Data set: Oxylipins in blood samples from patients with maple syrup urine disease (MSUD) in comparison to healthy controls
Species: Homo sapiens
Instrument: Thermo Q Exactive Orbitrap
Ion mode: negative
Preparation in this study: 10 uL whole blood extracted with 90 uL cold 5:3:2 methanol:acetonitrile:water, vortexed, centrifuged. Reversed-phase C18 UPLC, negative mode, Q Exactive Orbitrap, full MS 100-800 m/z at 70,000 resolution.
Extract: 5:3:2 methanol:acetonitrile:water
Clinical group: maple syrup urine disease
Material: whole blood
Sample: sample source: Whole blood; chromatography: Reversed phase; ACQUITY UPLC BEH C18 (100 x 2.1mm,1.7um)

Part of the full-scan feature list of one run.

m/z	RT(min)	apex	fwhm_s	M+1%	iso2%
624.314	4.53	4.3e4	2	-	-
554.302	4.53	3.8e5	3	31	29
556.326	4.53	3.6e5	3	26	-
504.310	4.53	2.6e5	3	29	-
700.306	4.53	1.6e5	3	39	-
616.297	4.53	1.0e5	3	28	-
321.174	4.53	8.1e4	4	-	-
694.289	4.53	7.2e4	3	-	-
279.233	4.53	5.8e4	3	-	-
768.294	4.53	3.9e4	2	-	-
185.154	4.54	1.7e5	4	-	-
678.311	4.54	7.7e4	3	46	-
341.270	4.54	5.5e4	3	-	-
608.357	4.54	4.6e4	2	-	-
323.169	4.54	2.1e5	15	21	-
720.333	4.54	1.7e5	3	39	-
321.244	4.54	7.6e4	5	-	-
377.162	4.54	7.5e4	3	-	-
590.251	4.54	6.5e4	2	-	-
419.268	4.54	5.2e4	2	-	-
497.312	4.55	1.3e5	4	40	-
518.250	4.55	9.1e4	2	-	-
436.200	4.56	2.1e5	2	22	27
365.231	4.56	1.4e5	3	25	-
478.167	4.56	1.1e5	3	38	47
200.858	4.56	7.1e4	19	-	-
479.338	4.56	4.6e4	18	-	-
396.253	4.56	4.5e4	2	-	-
582.205	4.56	4.4e4	3	-	-
779.473	4.57	3.0e5	2	50	11
508.199	4.57	2.5e5	3	29	-
492.222	4.57	2.1e5	3	38	17
462.203	4.57	1.2e5	2	-	-
476.208	4.57	9.6e4	2	-	-
101.932	4.57	8.9e4	33	-	-
576.187	4.57	7.2e4	3	-	-
414.219	4.57	6.5e4	2	-	-
536.198	4.57	5.6e4	3	-	-
337.239	4.57	5.3e4	13	-	-
518.160	4.57	4.4e4	2	-	-
530.190	4.57	4.3e4	2	-	-
490.255	4.57	3.9e4	2	-	-
690.418	4.57	2.3e5	2	32	-
493.336	4.57	1.3e5	16	-	-
431.316	4.57	9.0e4	3	35	-
560.210	4.57	7.4e4	2	31	-
476.220	4.57	7.4e4	3	-	-
498.191	4.57	6.5e4	2	-	-
477.322	4.57	5.8e4	3	-	-
650.950	4.57	5.2e4	25	61	-
558.237	4.57	4.1e4	2	-	-
481.165	4.57	3.9e4	2	-	-
614.347	4.58	1.6e5	3	37	-
584.203	4.58	1.0e5	2	46	37
305.176	4.58	9.1e4	7	-	-
640.295	4.58	8.6e4	3	35	-
468.273	4.58	8.0e4	3	-	-
712.400	4.58	7.7e4	3	48	-
303.233	4.58	6.3e4	2	-	-
718.289	4.58	5.8e4	2	-	-
325.238	4.58	5.5e4	10	-	-
363.216	4.58	4.6e4	3	-	-
646.290	4.58	4.2e4	3	-	-
630.237	4.58	4.2e4	2	-	-
724.306	4.58	1.0e5	2	-	-
578.302	4.59	2.5e5	3	33	33
528.309	4.59	2.1e5	3	35	-
702.312	4.59	6.3e4	4	-	-
638.261	4.59	4.4e4	5	-	-
622.250	4.59	3.8e4	2	-	-
299.259	4.60	3.5e5	6	20	-
183.012	4.60	2.7e5	8	-	-
243.196	4.60	2.4e5	3	14	-
566.250	4.60	1.6e5	2	-	-
660.256	4.60	9.3e4	3	-	-
441.127	4.60	6.3e4	4	-	-
425.149	4.60	5.2e4	4	-	-
455.221	4.60	4.8e4	3	-	-
369.128	4.60	4.4e4	3	-	-
494.339	4.60	4.2e4	16	-	-
582.237	4.60	4.1e4	2	-	-
654.237	4.60	3.9e4	2	-	-
447.143	4.61	9.7e4	4	-	-
439.344	4.61	4.0e4	1	-	-
175.888	4.61	5.5e4	43	-	-
619.289	4.62	3.4e5	3	34	7
205.159	4.62	2.3e5	3	18	-
694.289	4.62	1.9e5	3	33	-
746.299	4.62	6.1e4	3	53	-
684.286	4.62	5.1e4	3	-	-
247.170	4.62	4.1e4	2	-	-
516.287	4.62	3.9e4	2	-	-
700.306	4.62	4.5e5	3	29	-
616.295	4.62	3.3e5	3	31	-
678.311	4.62	2.2e5	3	50	23
622.290	4.62	1.5e5	3	36	32
520.268	4.62	1.5e5	3	22	-
608.358	4.62	1.2e5	3	33	-
590.250	4.62	1.0e5	3	32	-
648.292	4.62	9.5e4	3	29	-
